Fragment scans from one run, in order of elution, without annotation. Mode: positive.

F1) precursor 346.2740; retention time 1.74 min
98.0611	2
144.0996	4
286.2186	3
305.2492	9
328.2150	13
328.2826	55
328.3010	8
346.2784	100

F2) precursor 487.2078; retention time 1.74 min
146.8742	7
148.8881	11
190.9427	1
232.9822	34
233.0123	3
250.9950	6
251.0175	2
293.1752	2
304.8932	3
324.9106	4
427.0113	43
427.1310	4
487.2092	100

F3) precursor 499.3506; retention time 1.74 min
59.0668	2
104.1085	3
184.0733	7
185.0800	5
185.1034	4
186.0758	4
457.1401	9
481.3467	8
499.3489	100

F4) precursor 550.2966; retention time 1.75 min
195.0320	2
427.2747	7
489.1524	9
489.1695	5
489.2365	14
489.2453	8
490.2168	7
507.2465	69
550.2894	100

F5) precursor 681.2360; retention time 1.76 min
232.9824	6
324.9082	11
427.0107	100
445.0243	12
603.0303	7
621.0372	18
663.2137	2
681.2367	84

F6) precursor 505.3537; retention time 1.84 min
116.9676	10
195.0362	62
243.1330	7
343.1945	29
417.1630	47
443.2004	17
443.3393	12
444.9780	25
445.1888	34
445.2481	8
461.3600	28
461.3847	8
464.1504	11
505.3463	100

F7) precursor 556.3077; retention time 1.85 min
119.0859	4
187.1472	3
195.0356	6
343.1944	15
345.2081	3
355.0692	3
362.1709	12
373.0839	5
415.2852	100
496.2069	7
497.2790	5
518.2512	4
539.4203	11
556.3059	92

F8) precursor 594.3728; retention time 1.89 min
104.1085	2
124.9975	1
146.9840	1
184.0732	24
195.0391	2
389.3061	1
400.3092	1
453.3227	2
453.3472	1
534.1411	1
534.2780	1
535.1979	1
535.2823	11
594.3698	100

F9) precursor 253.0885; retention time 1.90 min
59.0639	42
88.9381	3
114.9525	4
116.9683	77
134.9788	6
152.9884	3
195.0356	100
253.0896	8

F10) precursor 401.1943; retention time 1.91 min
141.0491	2
149.0261	1
289.0697	4
301.1338	4
319.1947	55
337.2065	5
341.0930	5
343.1930	13
343.2268	1
360.1833	2
360.2232	4
401.1954	100

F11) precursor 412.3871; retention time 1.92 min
59.0636	42
151.0797	4
195.0401	7
217.0171	100
218.0223	88
261.1798	6
280.1725	6
283.1945	4
395.3159	30
412.3893	35

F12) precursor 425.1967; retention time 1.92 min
217.0223	2
231.2526	14
305.2141	3
305.2275	11
319.1932	30
324.2010	8
343.1876	9
343.2020	4
365.2294	15
425.1979	100

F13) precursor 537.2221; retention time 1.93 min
146.8724	1
148.8908	1
232.9826	7
325.1859	2
327.2859	3
342.1169	2
343.1955	34
343.2245	2
361.2090	4
477.1822	26
477.2110	4
494.2981	2
537.2214	100

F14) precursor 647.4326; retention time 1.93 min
104.1073	3
184.0747	21
209.0904	5
223.2033	11
232.9868	3
343.1927	100
367.1319	11
453.0778	23
453.3059	12
588.2952	9
588.3311	14
645.3843	14

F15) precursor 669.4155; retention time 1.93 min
288.1812	1
486.3223	7
609.1438	4
611.1578	1
633.2558	3
669.4123	100

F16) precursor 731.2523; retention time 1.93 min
319.1953	15
343.1928	9
427.0133	96
445.0174	15
450.0023	16
537.2189	25
713.2515	3
731.2535	100

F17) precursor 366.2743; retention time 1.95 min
181.0635	4
319.2007	19
325.2101	45
366.2764	100

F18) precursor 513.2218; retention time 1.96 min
146.8739	2
148.8893	4
190.9364	1
232.9827	24
250.9933	1
319.1948	18
337.2053	1
393.1115	1
453.1439	1
457.1541	3
511.6084	1
513.2225	100

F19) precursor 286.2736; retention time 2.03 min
57.0752	3
72.0469	2
72.0549	1
85.1036	3
233.1881	2
240.2662	8
251.2008	3
258.2783	64
268.2615	24
269.2099	5
286.2737	100

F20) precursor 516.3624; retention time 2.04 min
104.1084	6
125.0004	3
161.0183	3
166.0627	2
184.0750	15
327.2915	6
333.2916	2
413.2604	8
439.2685	1
457.2890	50
457.3291	2
492.3568	3
492.3795	2
516.3633	100

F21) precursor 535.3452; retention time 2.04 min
146.9780	2
195.0382	4
327.2915	7
341.2771	2
475.2718	11
476.2678	30
476.2889	17
477.1841	8
499.2398	14
535.3409	100

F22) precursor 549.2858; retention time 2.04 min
86.0995	16
104.1076	45
105.1131	13
162.9479	15
184.0749	27
195.0323	45
195.0445	15
196.0393	17
355.2769	40
448.2769	95
489.2437	15
490.2366	97
490.2588	100
531.3649	22

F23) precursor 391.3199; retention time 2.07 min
57.0735	14
116.9688	18
121.1011	14
147.0775	14
149.0236	82
165.0881	26
167.0385	14
195.0349	100
196.0358	31
197.0427	37
279.1523	22
373.0637	27
373.3117	47
391.3181	30

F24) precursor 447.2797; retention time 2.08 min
59.0650	4
195.0351	41
217.0153	4
253.0779	12
253.0940	3
284.2996	4
303.2489	2
403.2794	4
403.2937	19
447.2821	100

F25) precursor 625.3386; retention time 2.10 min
195.0326	3
217.0179	42
237.0862	5
431.1077	5
431.3144	100
440.3452	4
565.2832	2
625.3420	67

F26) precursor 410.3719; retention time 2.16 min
59.0632	18
88.0772	5
132.1040	8
149.0235	20
167.0301	3
279.1528	3
369.2105	100
392.3417	4
393.2289	8
410.3746	19

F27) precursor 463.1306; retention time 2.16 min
73.0499	4
149.0517	7
167.0575	8
207.0326	25
223.0631	62
265.0185	9
266.9957	13
281.0525	100
297.0860	30
341.0106	5
341.0432	10
355.0681	34
371.1031	36
463.1302	12

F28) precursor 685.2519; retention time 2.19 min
116.9687	7
117.9694	3
134.9779	3
195.0360	100
196.0391	31
197.0435	12
197.0620	2
628.9822	3
683.1016	8
685.2500	83

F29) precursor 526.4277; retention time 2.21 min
133.0885	9
184.0730	100
185.0743	44
186.0782	39
341.3060	45
354.3021	9
421.2865	10
508.2859	8
508.2967	13
508.3183	13
508.3672	17
509.1964	11
509.3992	31
526.4294	90

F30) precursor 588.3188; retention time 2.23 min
100.1129	18
195.0353	10
244.9950	3
377.0927	6
394.0566	3
394.0705	7
394.0852	3
433.1548	26
476.0606	3
503.1920	3
532.1240	12
532.1558	7
570.3423	3
588.3179	100

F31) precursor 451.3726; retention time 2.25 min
59.0630	21
59.0715	21
165.0940	14
195.0359	28
322.0262	7
322.0338	16
345.2376	8
378.0983	28
390.9771	6
391.3314	6
409.3358	18
434.1558	100
434.1802	10
451.3785	66

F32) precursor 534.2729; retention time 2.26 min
147.0199	5
236.9715	8
244.9898	6
321.0259	6
377.0940	14
397.0405	12
433.1550	100
439.1344	8
448.3105	5
474.2490	42
492.2450	4
493.2004	7
493.2195	13
534.2721	66

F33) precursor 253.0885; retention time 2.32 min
59.0641	42
114.9520	3
116.9687	78
134.9786	7
152.9882	3
195.0359	100
253.0881	10

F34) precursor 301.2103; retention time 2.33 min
62.0667	2
132.9347	3
283.2673	13
301.2098	100

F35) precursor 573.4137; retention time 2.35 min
116.9743	1
195.0357	11
295.1873	1
316.9929	1
319.2195	1
453.1835	18
453.2192	1
513.1173	3
513.1923	2
513.2126	5
513.2228	1
513.2418	1
555.3926	2
573.4150	100

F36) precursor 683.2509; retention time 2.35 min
232.9838	6
324.9078	10
342.9219	3
427.0113	100
445.0214	6
445.0337	4
623.0444	3
683.2527	82

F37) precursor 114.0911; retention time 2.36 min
55.0238	5
69.0743	8
79.0604	23
96.0798	6
114.0931	100

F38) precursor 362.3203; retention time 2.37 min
58.0668	6
91.0562	8
92.0597	2
116.9709	2
120.1039	2
195.0408	12
269.3017	16
270.3058	18
280.2207	7
327.2532	4
362.3225	100

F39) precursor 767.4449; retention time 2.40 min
133.0865	2
184.0702	3
397.0605	4
511.2039	25
524.3563	5
604.2718	8
707.1492	18
707.2621	14
726.3240	6
731.4520	3
749.4918	5
767.4441	100

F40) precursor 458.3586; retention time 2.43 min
83.0882	6
105.0374	3
191.1768	5
319.3002	21
336.3242	16
458.3611	100

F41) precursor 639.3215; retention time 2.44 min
104.1075	3
190.1318	1
321.0266	2
377.0851	2
433.1583	25
524.3719	2
639.3164	100

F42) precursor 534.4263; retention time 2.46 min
59.0636	12
59.0812	2
104.1078	3
184.0770	18
186.0846	1
195.0405	5
361.2014	5
369.0165	3
475.2545	8
534.4263	100

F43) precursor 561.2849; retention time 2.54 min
59.0635	15
59.0798	2
136.9376	3
192.9556	4
254.0141	2
321.2130	3
459.2188	45
477.2403	9
501.2388	2
501.2878	7
520.2683	52
561.2863	100

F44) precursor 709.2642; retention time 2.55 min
232.9827	5
324.9079	10
427.0110	100
445.0235	11
515.2374	3
709.2680	92

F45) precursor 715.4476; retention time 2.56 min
217.0139	8
238.9990	35
427.0194	16
433.0212	100
433.0571	7
445.0364	7
445.2045	12
516.3715	8
654.2376	24
654.2819	11
655.1608	8
655.2980	8
697.3931	9
697.4583	15

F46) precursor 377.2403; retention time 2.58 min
147.0196	1
201.0392	2
256.9625	21
264.1154	1
294.9590	5
334.1760	5
336.1866	44
354.1900	4
377.2453	100

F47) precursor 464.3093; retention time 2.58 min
59.0645	2
149.0178	4
195.0345	15
195.0591	2
196.0405	7
292.2993	21
321.2148	6
403.2221	25
404.2152	100
423.2083	6
428.3728	42
446.3635	7
464.3067	80

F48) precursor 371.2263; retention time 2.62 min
116.9699	33
118.9840	3
129.0552	4
134.9806	3
178.0327	5
184.8594	6
192.9036	4
195.0354	66
252.9565	4
268.9500	15
310.9945	14
329.0072	26
353.0406	4
371.2263	100

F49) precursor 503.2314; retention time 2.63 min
147.0207	5
195.0376	42
232.9814	46
321.0350	77
377.0941	100

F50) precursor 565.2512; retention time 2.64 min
116.9688	5
195.0361	29
268.9498	3
310.9973	6
329.0081	15
353.0449	3
371.0547	100
371.2284	3
565.2572	5

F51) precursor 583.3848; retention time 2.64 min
195.0375	27
219.1740	100
338.0258	5
339.0278	4
371.0555	28
389.0638	10
394.0917	4
470.1147	5
479.2370	5
482.1764	4
525.3747	4
526.1821	5
527.1849	31
583.3837	62

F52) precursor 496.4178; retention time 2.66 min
86.0986	4
104.1061	5
184.0739	24
433.3753	19
461.3702	39
479.3867	19
479.4061	10
496.4149	100

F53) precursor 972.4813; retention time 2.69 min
525.1794	3
581.2427	19
637.3053	100
654.3317	28
972.4828	15

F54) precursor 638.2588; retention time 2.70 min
337.0243	11
338.0278	7
393.0871	9
394.0912	8
469.1180	4
470.1220	7
525.1810	14
526.1844	33
581.2435	25
582.2468	100
636.2887	3

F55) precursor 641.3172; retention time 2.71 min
337.0228	11
338.0302	8
393.0876	10
394.0876	7
469.1193	10
525.1775	36
526.1848	20
528.1907	8
529.1918	11
581.2407	63
582.2476	26
584.2489	19
585.2552	40
641.3151	100

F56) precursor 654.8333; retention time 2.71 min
337.0238	6
393.0868	5
469.1168	3
525.1801	16
581.2426	58
582.2465	9
637.3049	100
638.3097	30

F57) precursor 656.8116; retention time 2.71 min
337.0236	3
393.0832	4
469.1179	3
525.1791	8
526.1818	5
527.1853	8
581.2410	20
582.2453	11
583.2482	42
637.3045	44
638.3060	4
639.3116	100
654.3284	4
656.8150	6

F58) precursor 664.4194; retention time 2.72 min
120.0608	1
184.0732	38
344.3094	4
346.3004	2
505.3940	1
525.1853	1
552.2559	6
554.2283	1
554.2470	4
581.2364	2
583.2486	2
659.2920	5
662.1094	2
664.4183	100

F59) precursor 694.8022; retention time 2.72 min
239.0523	4
253.2475	3
393.0974	5
407.2533	5
525.1787	5
525.2005	4
579.5339	43
579.5566	4
581.2411	54
637.3033	100
656.2797	34
686.2885	39
686.3245	3
694.8024	57

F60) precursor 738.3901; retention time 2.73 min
102.0924	10
337.0279	2
393.0843	3
469.1364	2
525.1778	5
581.2431	24
637.3041	65
659.2858	5
720.3072	1
735.2723	6
738.3904	100

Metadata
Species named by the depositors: Homo sapiens/Rattus norvegicus
Study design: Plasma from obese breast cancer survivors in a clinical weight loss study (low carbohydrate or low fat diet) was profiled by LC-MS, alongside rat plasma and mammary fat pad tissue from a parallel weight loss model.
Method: QTOF positive mode
Study: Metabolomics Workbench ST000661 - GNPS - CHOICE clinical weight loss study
